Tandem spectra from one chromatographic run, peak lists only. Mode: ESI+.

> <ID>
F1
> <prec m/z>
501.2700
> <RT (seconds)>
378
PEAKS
(70.073, 137)|(83.077, 38)|(88.022, 86)|(95.050, 71)|(156.086, 41)|(160.119, 44)|(166.132, 77)|(194.132, 41)|(227.896, 53)|(238.163, 38)
(241.197, 42)|(243.185, 39)|(248.132, 41)|(263.127, 53)|(309.134, 42)|(395.204, 45)|(397.200, 193)|(501.272, 1000)
//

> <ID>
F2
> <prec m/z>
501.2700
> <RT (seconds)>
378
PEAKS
(93.072, 56)|(141.109, 73)|(171.062, 143)|(181.097, 61)|(210.969, 58)|(212.131, 61)|(221.077, 61)|(255.223, 61)|(290.080, 90)|(292.088, 56)
(305.146, 56)|(318.138, 85)|(349.348, 56)|(366.288, 90)|(381.176, 117)|(408.779, 70)|(441.841, 58)|(501.275, 1000)
//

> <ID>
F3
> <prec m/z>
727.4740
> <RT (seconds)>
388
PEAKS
(77.041, 7)|(155.071, 8)|(183.100, 11)|(200.105, 9)|(215.093, 8)|(216.093, 6)|(273.137, 13)|(287.157, 17)|(375.209, 8)|(479.286, 8)
(518.316, 12)|(615.351, 14)|(615.384, 6)|(616.363, 8)|(631.396, 14)|(641.372, 10)|(655.377, 10)|(727.473, 1000)
//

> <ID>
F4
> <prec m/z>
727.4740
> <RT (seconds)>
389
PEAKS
(95.092, 8)|(183.101, 13)|(185.085, 10)|(214.120, 16)|(251.146, 6)|(404.260, 8)|(405.225, 7)|(413.284, 7)|(463.255, 14)|(472.302, 8)
(473.308, 8)|(479.261, 8)|(601.415, 9)|(608.860, 7)|(614.444, 8)|(615.362, 76)|(714.759, 14)|(727.474, 1000)
//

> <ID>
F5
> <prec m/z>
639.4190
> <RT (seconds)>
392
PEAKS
(112.049, 13)|(156.077, 18)|(183.107, 19)|(199.101, 8)|(200.084, 7)|(200.111, 7)|(201.157, 8)|(243.129, 13)|(271.151, 14)|(287.158, 8)
(325.091, 10)|(347.161, 16)|(375.201, 9)|(391.205, 8)|(553.314, 114)|(553.370, 11)|(567.319, 12)|(639.420, 1000)
//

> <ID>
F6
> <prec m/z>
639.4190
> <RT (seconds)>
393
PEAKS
(111.043, 7)|(155.073, 8)|(186.090, 10)|(215.096, 9)|(215.143, 13)|(236.123, 15)|(257.143, 7)|(287.150, 17)|(375.186, 14)|(388.802, 10)
(461.009, 11)|(498.404, 11)|(513.277, 12)|(528.703, 10)|(537.860, 8)|(553.309, 111)|(554.309, 33)|(639.420, 1000)
//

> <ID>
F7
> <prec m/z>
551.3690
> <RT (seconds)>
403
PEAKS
(111.042, 13)|(142.067, 10)|(156.079, 11)|(186.090, 16)|(199.100, 12)|(200.110, 15)|(215.098, 28)|(259.123, 13)|(259.146, 11)|(271.157, 15)
(303.145, 12)|(425.220, 16)|(465.252, 141)|(466.266, 23)|(479.259, 16)|(480.282, 18)|(545.736, 13)|(551.369, 1000)
//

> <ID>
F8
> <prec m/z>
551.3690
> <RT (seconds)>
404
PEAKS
(111.046, 16)|(127.037, 12)|(140.082, 17)|(142.076, 7)|(170.099, 7)|(185.070, 8)|(186.090, 18)|(199.103, 15)|(216.098, 7)|(259.123, 10)
(287.150, 23)|(303.139, 7)|(331.167, 8)|(331.189, 8)|(425.216, 14)|(465.247, 107)|(466.256, 35)|(551.368, 1000)
//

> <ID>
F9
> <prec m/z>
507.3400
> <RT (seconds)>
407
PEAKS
(83.017, 17)|(112.054, 17)|(155.071, 46)|(171.071, 23)|(179.187, 12)|(183.120, 21)|(198.123, 16)|(200.111, 15)|(230.119, 12)|(240.245, 11)
(242.127, 14)|(243.135, 25)|(259.126, 27)|(312.862, 17)|(380.858, 16)|(407.819, 18)|(421.226, 141)|(507.341, 1000)
//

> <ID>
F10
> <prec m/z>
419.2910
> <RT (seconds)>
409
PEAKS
(83.009, 39)|(91.057, 115)|(102.059, 44)|(105.043, 78)|(122.940, 37)|(131.080, 39)|(142.055, 76)|(155.071, 131)|(171.065, 39)|(187.080, 40)
(225.030, 37)|(237.075, 78)|(246.151, 42)|(268.131, 37)|(293.134, 212)|(333.174, 39)|(374.331, 42)|(419.289, 1000)
//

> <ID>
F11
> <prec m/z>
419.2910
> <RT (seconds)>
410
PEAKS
(70.067, 382)|(84.945, 397)|(91.059, 662)|(112.052, 412)|(135.120, 441)|(138.129, 397)|(149.035, 515)|(157.070, 426)|(171.067, 809)|(202.966, 926)
(227.013, 397)|(250.195, 397)|(256.078, 397)|(287.914, 706)|(333.172, 1000)|(354.690, 456)|(378.286, 809)|(380.062, 794)
//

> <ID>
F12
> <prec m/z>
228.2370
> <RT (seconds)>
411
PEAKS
(78.039, 52)|(91.056, 47)|(100.071, 50)|(100.082, 121)|(116.110, 108)|(116.158, 80)|(130.088, 47)|(130.125, 131)|(135.124, 47)|(138.968, 67)
(140.962, 52)|(145.141, 52)|(148.096, 52)|(152.067, 65)|(172.093, 108)|(178.089, 50)|(201.017, 62)|(228.239, 1000)
//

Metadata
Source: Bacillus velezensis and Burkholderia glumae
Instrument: Xevo G2 Q-Tof
Preparation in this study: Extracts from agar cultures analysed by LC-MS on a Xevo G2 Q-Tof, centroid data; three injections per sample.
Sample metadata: treatment: co-culture with B. glumae; setting: interaction zone
Dataset: Cocultivos B. velezensis contra patogenos B. glumae, G. graminis y R. solani
